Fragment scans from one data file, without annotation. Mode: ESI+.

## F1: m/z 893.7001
226.9456=3,476.8352=3,486.7589=3,486.8645=2,543.7705=1,
615.3781=1,642.8580=1,833.0544=1,850.3719=1,880.2252=1,
891.7588=2,893.6966=100

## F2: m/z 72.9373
41.0385=18,43.0185=35,44.0507=99,45.0338=100,55.9350=81,
57.0557=6,72.9370=74

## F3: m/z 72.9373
41.0126=5,41.0402=29,42.0333=9,43.2074=3,44.0136=14,
44.0497=69,45.0340=59,45.0525=13,45.3155=2,55.0542=23,
55.9342=80,57.3919=3,57.8668=3,72.9370=100

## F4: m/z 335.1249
64.9764=23,90.9766=24,107.0083=22,227.9825=8,241.0809=18,
245.1930=5,256.8617=6,257.9942=5,258.9997=15,279.0584=9,
285.1420=18,303.2013=11,303.2469=14,335.1250=100

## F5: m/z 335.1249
88.9674=15,88.9900=2,89.0566=4,90.9737=8,260.0015=7,
262.9162=3,270.0750=9,303.1057=3,317.1153=3,335.1236=100

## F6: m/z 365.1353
57.0684=13,73.0410=14,81.0319=10,159.0350=4,174.0981=8,
184.8865=7,203.0484=11,226.9087=10,262.2128=36,274.7921=27,
275.7513=3,305.2117=9,333.1879=3,365.1357=100

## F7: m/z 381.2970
64.9758=9,90.0896=16,100.1127=17,111.0480=9,111.1178=3,
126.0487=7,214.9009=9,245.1069=13,251.1214=5,259.2369=6,
317.1126=20,318.1763=10,349.2223=6,381.2990=100

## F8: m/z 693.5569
73.0279=2,81.0688=2,226.9499=7,237.0861=9,289.2388=1,
294.9333=2,325.2125=13,353.9189=2,354.8768=1,557.8006=5,
583.7289=2,594.6103=2,662.0380=3,693.5591=100

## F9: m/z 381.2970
89.0581=20,90.9739=15,138.0313=3,203.0291=9,244.9043=4,
246.8406=13,319.1944=14,381.2956=100

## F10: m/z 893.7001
226.9370=2,380.9607=1,430.9099=5,615.4924=3,669.1697=2,
690.7671=2,690.8447=2,757.8108=1,757.9556=1,770.8760=2,
779.7547=3,893.6969=100

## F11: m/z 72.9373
43.0306=1,44.0492=16,45.0338=28,45.4659=1,55.9343=60,
72.9366=100

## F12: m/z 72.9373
41.0384=21,42.0354=20,43.0002=5,44.0498=58,44.9966=10,
45.0338=83,55.0536=11,55.9347=44,55.9552=2,57.0568=5,
72.9365=100

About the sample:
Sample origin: Homo sapiens
Acquired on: 6545 Q-TOF LC/MS
Data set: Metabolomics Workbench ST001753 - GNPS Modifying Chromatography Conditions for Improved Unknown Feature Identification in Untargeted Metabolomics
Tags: GNPS
